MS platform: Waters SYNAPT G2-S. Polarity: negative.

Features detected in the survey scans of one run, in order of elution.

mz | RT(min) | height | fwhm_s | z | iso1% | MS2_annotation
610.357 | 6.51 | 1.6e3 | 25 | - | - |
247.095 | 6.51 | 1.6e3 | 29 | - | - |
403.197 | 6.51 | 1.6e3 | 41 | - | - |
377.216 | 6.51 | 1.6e3 | 20 | - | - |
479.227 | 6.57 | 2.6e5 | 17 | 1 | 23 |
405.118 | 6.57 | 9.3e4 | 12 | - | - |
525.268 | 6.57 | 6.8e4 | 17 | 1 | 25 |
329.160 | 6.57 | 3.7e4 | 12 | - | - |
389.180 | 6.57 | 2.9e4 | 17 | 1 | 19 |
175.025 | 6.57 | 2.6e4 | 25 | 1 | 7 |
547.213 | 6.57 | 1.7e4 | 20 | 1 | 29 |
473.105 | 6.57 | 1.7e4 | 12 | - | - |
113.024 | 6.57 | 1.5e4 | 25 | 1 | 4 |
505.264 | 6.57 | 1.5e4 | 25 | - | - |
225.113 | 6.57 | 6.3e3 | 29 | - | - |
407.127 | 6.57 | 5.4e3 | 25 | - | - |
169.066 | 6.57 | 5.0e3 | 12 | - | - |
397.147 | 6.57 | 3.5e3 | 20 | - | - |
539.283 | 6.57 | 3.5e3 | 29 | - | - |
331.139 | 6.57 | 3.4e3 | 12 | - | - |
425.143 | 6.57 | 3.4e3 | 17 | - | - |
427.160 | 6.57 | 2.3e3 | 25 | - | - |
295.165 | 6.57 | 2.0e3 | 33 | - | - |
259.155 | 6.57 | 1.8e3 | 20 | - | - |
467.192 | 6.65 | 6.8e4 | 15 | - | - |
415.197 | 6.65 | 2.6e4 | 15 | 1 | 18 |
507.222 | 6.65 | 1.3e4 | 24 | 1 | 28 |
341.124 | 6.65 | 1.1e4 | 24 | - | - |
553.302 | 6.65 | 7.2e3 | 41 | - | - |
215.129 | 6.65 | 6.5e3 | 12 | - | - |
409.110 | 6.65 | 3.8e3 | 25 | - | - |
429.176 | 6.65 | 3.5e3 | 20 | - | - |
643.368 | 6.65 | 2.6e3 | 20 | - | - |
483.187 | 6.65 | 2.3e3 | 24 | - | - |
575.210 | 6.65 | 2.0e3 | 17 | - | - |
401.180 | 6.65 | 1.7e3 | 20 | - | - |
567.277 | 6.65 | 1.6e3 | 20 | - | - |
549.230 | 6.65 | 1.6e3 | 24 | - | - |
622.323 | 6.71 | 1.8e4 | 29 | - | - |
319.140 | 6.71 | 1.4e4 | 25 | - | - |
441.176 | 6.71 | 1.1e4 | 17 | - | - |
193.035 | 6.71 | 7.9e3 | 34 | - | - |
487.253 | 6.71 | 3.7e3 | 17 | 1 | 38 |
413.181 | 6.71 | 3.6e3 | 41 | 1 | 17 |
419.192 | 6.71 | 2.2e3 | 37 | - | - |
237.112 | 6.71 | 2.1e3 | 24 | - | - |
465.175 | 6.71 | 1.8e3 | 29 | - | - |
343.140 | 6.77 | 3.4e4 | 12 | 1 | 17 |
435.223 | 6.77 | 2.2e4 | 20 | - | - |
583.311 | 6.77 | 1.5e4 | 15 | 1 | 34 |
481.207 | 6.77 | 1.3e4 | 12 | - | - |
411.127 | 6.77 | 1.2e4 | 12 | - | - |
413.218 | 6.77 | 1.1e4 | 15 | 1 | 22 |
526.247 | 6.77 | 7.8e3 | 20 | - | - |
527.247 | 6.77 | 5.7e3 | 29 | - | - |
227.129 | 6.77 | 5.5e3 | 15 | - | - |
167.108 | 6.77 | 5.2e3 | 17 | - | - |
497.238 | 6.77 | 5.2e3 | 24 | - | - |
457.206 | 6.77 | 5.2e3 | 29 | 1 | 25 |
459.222 | 6.77 | 3.8e3 | 25 | 1 | 38 |
532.312 | 6.77 | 3.4e3 | 15 | - | - |
269.140 | 6.77 | 3.3e3 | 12 | - | - |
169.124 | 6.77 | 3.0e3 | 32 | - | - |
271.155 | 6.77 | 2.6e3 | 15 | - | - |
349.201 | 6.77 | 2.6e3 | 20 | - | - |
405.212 | 6.77 | 2.5e3 | 24 | - | - |
391.233 | 6.77 | 2.0e3 | 17 | - | - |
462.285 | 6.77 | 1.8e3 | 20 | - | - |
407.280 | 6.85 | 5.1e5 | 20 | - | - | C24H39O5-
475.266 | 6.85 | 4.3e4 | 32 | - | - |
565.300 | 6.85 | 3.2e4 | 17 | 1 | 32 |
427.197 | 6.85 | 1.3e4 | 20 | 1 | 26 |
429.211 | 6.85 | 8.5e3 | 37 | - | - |
497.201 | 6.85 | 2.3e3 | 20 | - | - |
625.359 | 6.85 | 1.8e3 | 24 | - | - |
507.259 | 6.85 | 1.6e3 | 29 | - | - |
331.176 | 6.91 | 1.1e5 | 17 | - | - |
495.222 | 6.91 | 3.8e4 | 20 | - | - |
567.316 | 6.91 | 3.7e4 | 20 | - | - |
613.357 | 6.91 | 3.1e4 | 17 | - | - |
511.217 | 6.91 | 2.3e4 | 17 | - | - |
367.139 | 6.91 | 1.7e4 | 17 | - | - |
446.290 | 6.91 | 1.4e4 | 17 | - | - |
469.225 | 6.91 | 1.2e4 | 20 | - | - |
467.263 | 6.91 | 7.8e3 | 17 | - | - |
298.144 | 6.91 | 6.6e3 | 29 | - | - |
493.243 | 6.91 | 5.1e3 | 17 | 1 | 27 |
569.323 | 6.91 | 3.0e3 | 33 | - | - |
515.285 | 6.91 | 1.7e3 | 62 | - | - |
213.150 | 6.91 | 1.6e3 | 22 | - | - |
511.289 | 6.99 | 1.1e5 | 13 | 1 | 26 |
367.157 | 6.99 | 3.3e4 | 22 | - | - |
417.212 | 6.99 | 1.3e4 | 17 | 1 | 22 |
579.276 | 6.99 | 1.1e4 | 29 | - | - |
624.338 | 6.99 | 1.0e4 | 17 | - | - |
463.233 | 6.99 | 8.2e3 | 42 | - | - |
229.144 | 6.99 | 4.4e3 | 17 | - | - |
439.195 | 6.99 | 2.9e3 | 29 | - | - |
497.274 | 6.99 | 2.8e3 | 25 | - | - |
251.128 | 6.99 | 2.6e3 | 17 | - | - |
443.227 | 6.99 | 2.5e3 | 32 | 1 | 17 |
280.621 | 6.99 | 1.6e3 | 32 | - | - |
528.262 | 7.05 | 4.2e4 | 17 | 1 | 30 | C26H42NO8S-
391.196 | 7.05 | 2.6e4 | 17 | 1 | 19 |
509.237 | 7.05 | 1.7e4 | 17 | - | - |
461.238 | 7.05 | 1.1e4 | 25 | - | - |
345.155 | 7.05 | 9.5e3 | 13 | - | - |
627.372 | 7.05 | 8.3e3 | 17 | 1 | 46 |
550.244 | 7.05 | 7.0e3 | 22 | - | - |
495.258 | 7.05 | 5.3e3 | 17 | 1 | 25 |
287.611 | 7.05 | 3.9e3 | 20 | 2 | 29 |
413.142 | 7.05 | 3.6e3 | 13 | - | - |
483.220 | 7.05 | 2.2e3 | 36 | - | - |
531.220 | 7.05 | 2.1e3 | 25 | - | - |
465.248 | 7.13 | 4.2e5 | 15 | 1 | 23 | C25H37O8-
533.235 | 7.13 | 4.0e4 | 15 | - | - |
369.155 | 7.13 | 1.1e4 | 20 | - | - |
539.248 | 7.13 | 8.6e3 | 20 | - | - |
405.263 | 7.13 | 3.0e3 | 24 | - | - |
561.230 | 7.13 | 1.8e3 | 29 | - | - |
509.274 | 7.18 | 3.6e4 | 20 | 1 | 25 | C27H41O9-
607.347 | 7.18 | 5.2e3 | 20 | 1 | 40 |
577.260 | 7.18 | 5.1e3 | 15 | 1 | 33 |
301.166 | 7.18 | 2.3e3 | 15 | - | - |
288.618 | 7.18 | 2.3e3 | 32 | - | - |
444.273 | 7.18 | 1.7e3 | 12 | - | - |
369.173 | 7.24 | 1.1e5 | 12 | 1 | 19 | C19H29O5S-
471.241 | 7.24 | 6.5e4 | 12 | 1 | 25 |
563.284 | 7.24 | 2.7e3 | 24 | - | - |
245.067 | 7.24 | 2.2e3 | 25 | 2 | 19 |
517.299 | 7.24 | 2.2e3 | 32 | - | - |
446.290 | 7.32 | 1.9e5 | 20 | - | - | C26H40NO5-
515.281 | 7.32 | 7.5e3 | 17 | - | - |
611.378 | 7.32 | 3.9e3 | 32 | 1 | 36 |
183.139 | 7.32 | 3.8e3 | 17 | - | - |
315.181 | 7.32 | 2.1e3 | 28 | - | - |
589.298 | 7.32 | 2.1e3 | 13 | - | - |
499.290 | 7.32 | 1.9e3 | 17 | 1 | 29 |
183.103 | 7.32 | 1.8e3 | 33 | - | - |
419.228 | 7.38 | 2.2e4 | 13 | 1 | 20 |
567.316 | 7.38 | 1.3e4 | 17 | 1 | 34 |
489.270 | 7.38 | 7.2e3 | 13 | - | - |
359.171 | 7.38 | 6.8e3 | 17 | - | - |
441.211 | 7.38 | 4.5e3 | 17 | 1 | 22 |
224.062 | 7.38 | 4.0e3 | 28 | 2 | 23 |
427.158 | 7.38 | 2.6e3 | 13 | - | - |
431.227 | 7.38 | 2.4e3 | 17 | - | - |
243.160 | 7.46 | 3.4e3 | 20 | - | - |
493.279 | 7.46 | 1.8e3 | 32 | - | - |
512.268 | 7.52 | 5.2e4 | 12 | 1 | 28 | C26H43NO7S [M-H]-
395.207 | 7.52 | 8.5e3 | 16 | 1 | 22 |
534.250 | 7.52 | 7.3e3 | 12 | 1 | 30 |
453.212 | 7.52 | 2.4e3 | 16 | - | - |
325.184 | 7.85 | 3.2e4 | 31 | 1 | 19 | C18H29O3S-
397.223 | 7.85 | 3.9e3 | 33 | 1 | 24 |
293.179 | 7.93 | 6.8e3 | 21 | 1 | 17 |
393.171 | 7.93 | 1.9e3 | 31 | 1 | 24 | C19H30NaO5S-
288.619 | 7.98 | 3.5e3 | 44 | 2 | 31 |
315.253 | 8.31 | 1.6e3 | 16 | - | - |
573.180 | 8.53 | 3.6e3 | 23 | - | - |
265.148 | 8.53 | 2.6e3 | 100 | - | - |
299.258 | 9.11 | 1.3e4 | 12 | 1 | 23 |
367.244 | 9.11 | 2.1e3 | 12 | - | - |
339.199 | 9.38 | 2.0e4 | 41 | 1 | 26 |
116.929 | 9.52 | 2.1e4 | 68 | - | - |
194.906 | 9.52 | 2.8e3 | 60 | - | - |
117.929 | 9.52 | 2.8e3 | 48 | - | - |
327.126 | 9.58 | 2.9e3 | 15 | - | - |
271.228 | 9.58 | 2.6e3 | 20 | - | - |
274.885 | 9.66 | 2.1e3 | 76 | - | - |
238.835 | 9.80 | 2.0e3 | 65 | - | - |
342.872 | 9.80 | 1.8e3 | 48 | 1 | 16 |
307.194 | 9.80 | 1.6e3 | 44 | 1 | 22 |
100.934 | 9.99 | 7.3e3 | 172 | - | - |
200.859 | 9.99 | 2.1e3 | 69 | - | - |
431.191 | 9.99 | 1.6e3 | 48 | 1 | 38 |
355.157 | 10.13 | 5.9e4 | 16 | - | - |
265.147 | 10.40 | 2.2e4 | 28 | 1 | 13 |
297.152 | 10.46 | 5.8e3 | 44 | 1 | 22 | C16H25O3S-
144.923 | 10.46 | 4.8e3 | 116 | - | - |
383.189 | 10.73 | 2.7e4 | 13 | - | - |
321.174 | 12.33 | 2.8e3 | 33 | 1 | 18 |
134.895 | 12.99 | 3.9e3 | 168 | - | - |
309.173 | 12.99 | 3.2e3 | 28 | 1 | 15 |
379.155 | 13.13 | 1.8e3 | 48 | - | - |
311.168 | 13.21 | 2.3e4 | 52 | 1 | 18 | C17H27O3S-
248.960 | 13.26 | 2.7e4 | 20 | - | - |
112.986 | 13.26 | 2.3e4 | 80 | 1 | 3 |
316.947 | 13.26 | 2.0e4 | 20 | - | - |
384.934 | 13.26 | 1.1e4 | 17 | 1 | 6 |
180.973 | 13.26 | 9.5e3 | 25 | 1 | 4 |
468.895 | 13.26 | 9.2e3 | 20 | - | - |
332.921 | 13.26 | 8.6e3 | 25 | - | - |
452.921 | 13.26 | 8.2e3 | 17 | - | - |
400.908 | 13.26 | 7.4e3 | 20 | - | - |
536.881 | 13.26 | 7.3e3 | 17 | - | - |
604.868 | 13.26 | 6.4e3 | 17 | - | - |
688.829 | 13.26 | 6.2e3 | 17 | - | - |
620.842 | 13.26 | 6.1e3 | 17 | - | - |
484.869 | 13.26 | 5.7e3 | 20 | 1 | 10 |
